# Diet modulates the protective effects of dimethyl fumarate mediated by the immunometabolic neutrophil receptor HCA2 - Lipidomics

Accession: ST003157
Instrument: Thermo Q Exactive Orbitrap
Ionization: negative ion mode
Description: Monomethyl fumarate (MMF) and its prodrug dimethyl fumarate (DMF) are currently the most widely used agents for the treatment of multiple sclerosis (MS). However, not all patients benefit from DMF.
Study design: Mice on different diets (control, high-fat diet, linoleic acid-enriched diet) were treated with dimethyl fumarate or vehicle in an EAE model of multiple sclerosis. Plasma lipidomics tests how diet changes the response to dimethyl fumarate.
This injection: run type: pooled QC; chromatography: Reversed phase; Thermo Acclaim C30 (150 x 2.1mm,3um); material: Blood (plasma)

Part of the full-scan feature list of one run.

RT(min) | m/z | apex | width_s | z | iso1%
9.86 | 1006.5244 | 1.5e5 | 32 | - | -
9.86 | 939.5382 | 1.1e5 | 36 | - | -
9.86 | 1055.5936 | 1.1e5 | 12 | - | -
9.86 | 1819.1230 | 9.2e4 | 10 | - | -
9.86 | 799.5370 | 8.0e4 | 12 | - | -
9.86 | 1760.1359 | 7.7e4 | 10 | - | -
9.86 | 809.5546 | 6.1e4 | 14 | - | -
9.91 | 810.5309 | 3.4e5 | 12 | 1 | 47
9.91 | 1133.5014 | 2.4e5 | 12 | 1 | 67
9.91 | 976.5536 | 2.2e5 | 17 | 1 | 52
9.91 | 1044.5417 | 1.6e5 | 14 | - | -
9.91 | 1201.4899 | 1.5e5 | 12 | - | -
9.91 | 987.6056 | 1.4e5 | 14 | 1 | 91
9.91 | 1112.5294 | 9.6e4 | 14 | - | -
9.96 | 845.5300 | 3.1e5 | 14 | 1 | 48
9.96 | 913.5171 | 2.5e5 | 14 | 1 | 54
9.96 | 708.5484 | 2.3e5 | 14 | - | -
9.96 | 832.5144 | 1.7e5 | 14 | 1 | 44
9.96 | 981.5037 | 1.6e5 | 11 | 1 | 54
9.96 | 1205.5335 | 1.2e5 | 23 | 1 | 62
9.96 | 900.5013 | 9.5e4 | 14 | 1 | 50
10.00 | 916.5349 | 1.7e5 | 16 | 1 | 52
10.00 | 1074.5111 | 9.7e4 | 29 | 1 | 60
10.00 | 1052.5091 | 8.4e4 | 10 | - | -
10.00 | 1007.5241 | 7.7e4 | 22 | - | -
10.00 | 968.4885 | 7.0e4 | 11 | - | -
10.00 | 1273.5194 | 6.4e4 | 16 | - | -
10.00 | 1341.5127 | 4.3e4 | 14 | - | -
10.00 | 1287.5357 | 3.8e4 | 11 | - | -
10.04 | 873.5529 | 2.4e5 | 13 | 1 | 44
10.04 | 762.5676 | 1.5e5 | 36 | 1 | 51
10.04 | 984.5224 | 1.1e5 | 10 | 1 | 46
10.04 | 1120.4954 | 4.7e4 | 10 | - | -
10.04 | 300.0056 | 3.2e4 | 11 | - | -
10.09 | 588.8991 | 8.0e4 | 16 | - | -
10.09 | 520.9113 | 7.9e4 | 20 | - | -
10.09 | 1210.4874 | 5.5e4 | 16 | - | -
10.13 | 1088.5278 | 3.0e5 | 15 | - | -
10.13 | 1016.5442 | 2.8e5 | 12 | 1 | 58
10.13 | 1084.5313 | 2.1e5 | 12 | 1 | 53
10.13 | 790.5416 | 1.6e5 | 12 | 1 | 47
10.13 | 1152.5179 | 1.3e5 | 12 | - | -
10.13 | 726.5468 | 1.0e5 | 14 | - | -
10.13 | 1220.5039 | 1.0e5 | 12 | - | -
10.13 | 1142.4998 | 7.5e4 | 29 | 1 | 72
10.18 | 790.5026 | 3.2e5 | 12 | 1 | 37
10.18 | 1042.5613 | 2.5e5 | 12 | 1 | 70
10.18 | 1156.5155 | 1.9e5 | 15 | - | -
10.18 | 1110.5485 | 1.9e5 | 12 | 1 | 64
10.18 | 1224.5024 | 1.5e5 | 15 | - | -
10.18 | 926.4778 | 1.1e5 | 12 | - | -
10.18 | 1804.1216 | 9.0e4 | 15 | - | -
10.18 | 1182.5306 | 9.0e4 | 12 | - | -
10.18 | 1873.1082 | 8.4e4 | 12 | - | -
10.18 | 767.5448 | 5.4e4 | 20 | - | -
10.24 | 778.5783 | 3.8e5 | 12 | 1 | 47
10.24 | 619.3311 | 3.3e5 | 13 | - | -
10.24 | 1236.5008 | 3.0e5 | 13 | 1 | 58
10.24 | 1126.5428 | 2.7e5 | 19 | 1 | 52
10.24 | 1304.4892 | 2.0e5 | 13 | 1 | 67
10.24 | 910.5799 | 2.0e5 | 19 | - | -
10.24 | 845.5665 | 1.8e5 | 13 | - | -
10.24 | 978.5677 | 1.8e5 | 16 | - | -
10.24 | 1512.1108 | 1.6e5 | 19 | 1 | 77
10.24 | 1194.5313 | 1.6e5 | 16 | - | -
10.24 | 954.5199 | 1.5e5 | 13 | - | -
10.24 | 1046.5558 | 1.4e5 | 16 | 1 | 70
10.24 | 832.5515 | 1.3e5 | 13 | 1 | 56
10.24 | 1114.5428 | 1.3e5 | 13 | 1 | 83
10.24 | 1372.4759 | 1.2e5 | 12 | - | -
10.24 | 1952.0921 | 1.2e5 | 25 | 1 | 92
10.24 | 1049.5303 | 1.1e5 | 9 | - | -
10.24 | 1736.1343 | 1.0e5 | 15 | 1 | 111
10.24 | 1759.1583 | 1.0e5 | 16 | - | -
10.24 | 1022.5040 | 9.8e4 | 9 | - | -
10.24 | 816.5180 | 9.6e4 | 23 | - | -
10.24 | 1668.1485 | 9.3e4 | 12 | - | -
10.24 | 1690.1675 | 9.3e4 | 12 | 1 | 129
10.24 | 1622.1728 | 8.9e4 | 16 | 1 | 147
10.24 | 1596.1613 | 8.5e4 | 12 | - | -
10.24 | 820.5485 | 8.2e4 | 12 | - | -
10.24 | 2020.0764 | 8.2e4 | 25 | - | -
10.24 | 1262.5185 | 8.1e4 | 26 | - | -
10.24 | 1979.1081 | 7.8e4 | 17 | - | -
10.24 | 1827.1500 | 7.7e4 | 16 | - | -
10.24 | 325.1844 | 7.5e4 | 62 | - | -
10.24 | 2022.0901 | 7.1e4 | 22 | - | -
10.24 | 2010.0747 | 5.5e4 | 12 | - | -
10.24 | 1870.1219 | 5.2e4 | 16 | - | -
10.24 | 1962.1205 | 5.1e4 | 16 | - | -
10.29 | 678.3450 | 2.7e5 | 16 | - | -
10.29 | 866.5016 | 2.5e5 | 14 | - | -
10.29 | 1894.1413 | 7.7e4 | 14 | - | -
10.29 | 2046.0945 | 6.6e4 | 17 | - | -
10.29 | 339.2002 | 5.7e4 | 30 | - | -
10.35 | 1218.5293 | 3.9e5 | 13 | - | -
10.35 | 955.5558 | 3.6e5 | 14 | 1 | 58
10.35 | 1799.1463 | 3.1e5 | 13 | 1 | 69
10.35 | 1866.1310 | 2.1e5 | 13 | - | -
10.35 | 895.5828 | 1.7e5 | 13 | - | -
10.35 | 1884.1062 | 1.4e5 | 17 | 1 | 110
10.35 | 1789.1413 | 9.3e4 | 14 | - | -
10.35 | 1747.1595 | 7.9e4 | 19 | - | -
10.35 | 1705.1546 | 6.5e4 | 19 | - | -
10.41 | 892.6071 | 3.5e5 | 17 | 1 | 53
10.41 | 868.5653 | 3.1e5 | 14 | - | -
10.41 | 1680.1420 | 2.6e5 | 23 | 1 | 108
10.41 | 773.5352 | 2.0e5 | 14 | - | -
10.41 | 960.5952 | 1.9e5 | 14 | - | -
10.41 | 1816.1164 | 1.8e5 | 25 | - | -
10.41 | 1023.5435 | 1.5e5 | 14 | - | -
10.41 | 1092.5092 | 1.5e5 | 13 | - | -
10.41 | 1024.5178 | 1.4e5 | 21 | 1 | 76
10.41 | 543.4421 | 1.1e5 | 20 | - | -
10.41 | 1679.1872 | 7.3e4 | 19 | - | -
10.46 | 1612.1513 | 3.5e5 | 24 | 1 | 100
10.46 | 1843.1346 | 1.8e5 | 24 | 1 | 69
10.46 | 728.5600 | 1.7e5 | 20 | - | -
10.46 | 1910.1193 | 1.3e5 | 26 | - | -
10.46 | 1818.1247 | 1.2e5 | 21 | - | -
10.46 | 1212.5034 | 1.0e5 | 26 | - | -
10.46 | 1912.1288 | 9.8e4 | 21 | - | -
10.52 | 1774.1431 | 3.2e5 | 13 | 1 | 110
10.52 | 1674.1110 | 3.1e5 | 14 | - | -
10.52 | 1588.1519 | 2.7e5 | 16 | 1 | 84
10.52 | 815.5999 | 2.7e5 | 23 | - | -
10.52 | 1086.4817 | 2.0e5 | 20 | - | -
10.52 | 821.4979 | 1.7e5 | 14 | - | -
10.52 | 836.5821 | 1.5e5 | 20 | - | -
10.52 | 2572.6808 | 1.0e5 | 16 | - | -
10.52 | 1671.1472 | 7.7e4 | 23 | - | -
10.57 | 862.5335 | 2.9e5 | 16 | - | -
10.57 | 698.5137 | 2.9e5 | 14 | - | -
10.57 | 1018.4922 | 2.7e5 | 20 | - | -
10.57 | 934.5340 | 1.6e5 | 12 | - | -
10.57 | 1839.1125 | 1.3e5 | 23 | - | -
10.57 | 1052.7525 | 1.1e5 | 17 | - | -
10.57 | 1604.1704 | 1.0e5 | 16 | - | -
10.57 | 1171.5596 | 7.8e4 | 12 | - | -
10.57 | 1630.1226 | 6.9e4 | 17 | - | -
10.63 | 745.5034 | 3.7e5 | 17 | - | -
10.63 | 1554.1226 | 3.3e5 | 12 | 1 | 94
10.63 | 724.5289 | 2.9e5 | 12 | 1 | 40
10.63 | 2595.6625 | 2.7e5 | 12 | 1 | 143
10.63 | 1778.0676 | 2.3e5 | 12 | 1 | 82
10.63 | 1103.5731 | 2.0e5 | 17 | - | -
10.63 | 964.5222 | 1.7e5 | 20 | - | -
10.63 | 1715.1450 | 1.7e5 | 12 | - | -
10.63 | 1646.1574 | 1.6e5 | 16 | 1 | 124
10.63 | 1578.1621 | 1.6e5 | 16 | 1 | 72
10.63 | 1690.0942 | 1.5e5 | 12 | 1 | 136
10.63 | 2408.6986 | 1.3e5 | 12 | 1 | 147
10.63 | 1786.1030 | 1.1e5 | 17 | - | -
10.68 | 2485.7064 | 3.6e5 | 14 | 1 | 123
10.68 | 1622.1093 | 2.6e5 | 12 | 1 | 89
10.68 | 1649.1269 | 2.4e5 | 12 | 1 | 73
10.68 | 954.5681 | 2.3e5 | 16 | - | -
10.68 | 1581.1400 | 2.0e5 | 12 | 1 | 86
10.68 | 812.5428 | 1.7e5 | 12 | - | -
10.68 | 2663.6517 | 1.4e5 | 20 | 1 | 129
10.68 | 2382.6881 | 1.2e5 | 12 | - | -
10.68 | 2421.7316 | 1.1e5 | 17 | - | -
10.73 | 1794.1317 | 3.3e5 | 23 | 1 | 100
10.73 | 1034.5543 | 3.2e5 | 14 | - | -
10.73 | 772.5771 | 3.1e5 | 17 | - | -
10.73 | 2555.6998 | 2.4e5 | 17 | - | -
10.73 | 1862.1194 | 1.9e5 | 11 | 1 | 97
10.73 | 1562.1344 | 1.4e5 | 27 | 1 | 63
10.73 | 2621.6994 | 1.1e5 | 54 | 1 | 185
10.73 | 2513.7199 | 9.9e4 | 27 | - | -
10.73 | 1020.4969 | 7.5e4 | 14 | - | -
10.80 | 1818.1307 | 3.7e5 | 20 | 1 | 111
10.80 | 808.5500 | 3.2e5 | 20 | 1 | 64
10.80 | 2399.7421 | 2.9e5 | 23 | 1 | 109
10.80 | 2373.7335 | 2.8e5 | 11 | 1 | 143
10.80 | 2441.7273 | 2.7e5 | 14 | 1 | 132
10.80 | 2467.7270 | 2.1e5 | 33 | 1 | 119
10.80 | 2510.7121 | 2.1e5 | 23 | - | -
10.80 | 1002.5238 | 1.9e5 | 30 | 1 | 54
10.80 | 1760.0858 | 1.5e5 | 17 | - | -
10.80 | 1070.5097 | 1.1e5 | 33 | - | -
10.80 | 2577.7009 | 1.1e5 | 34 | 1 | 136
10.86 | 801.6088 | 3.3e5 | 18 | - | -
10.86 | 2517.7547 | 2.9e5 | 13 | 1 | 148
10.86 | 1690.1983 | 2.9e5 | 13 | 1 | 84
10.86 | 2629.7125 | 2.1e5 | 23 | - | -
10.86 | 1810.1174 | 2.0e5 | 23 | 1 | 106
10.86 | 2627.7129 | 2.0e5 | 13 | - | -
10.86 | 1878.0952 | 1.8e5 | 19 | 1 | 79
10.86 | 2585.7363 | 1.6e5 | 16 | 1 | 209
10.86 | 2535.7191 | 1.5e5 | 30 | 1 | 141
10.86 | 949.5970 | 9.7e4 | 16 | - | -
10.86 | 1813.1230 | 8.7e4 | 26 | - | -
10.91 | 2677.7199 | 3.7e5 | 16 | 1 | 144
10.91 | 1654.1552 | 2.2e5 | 13 | 1 | 104
10.91 | 1153.5862 | 2.2e5 | 13 | 1 | 69
10.91 | 1722.1402 | 2.1e5 | 13 | 1 | 105
10.91 | 854.7274 | 2.1e5 | 13 | - | -
10.91 | 939.5700 | 2.1e5 | 16 | - | -
10.91 | 795.5164 | 1.9e5 | 16 | - | -
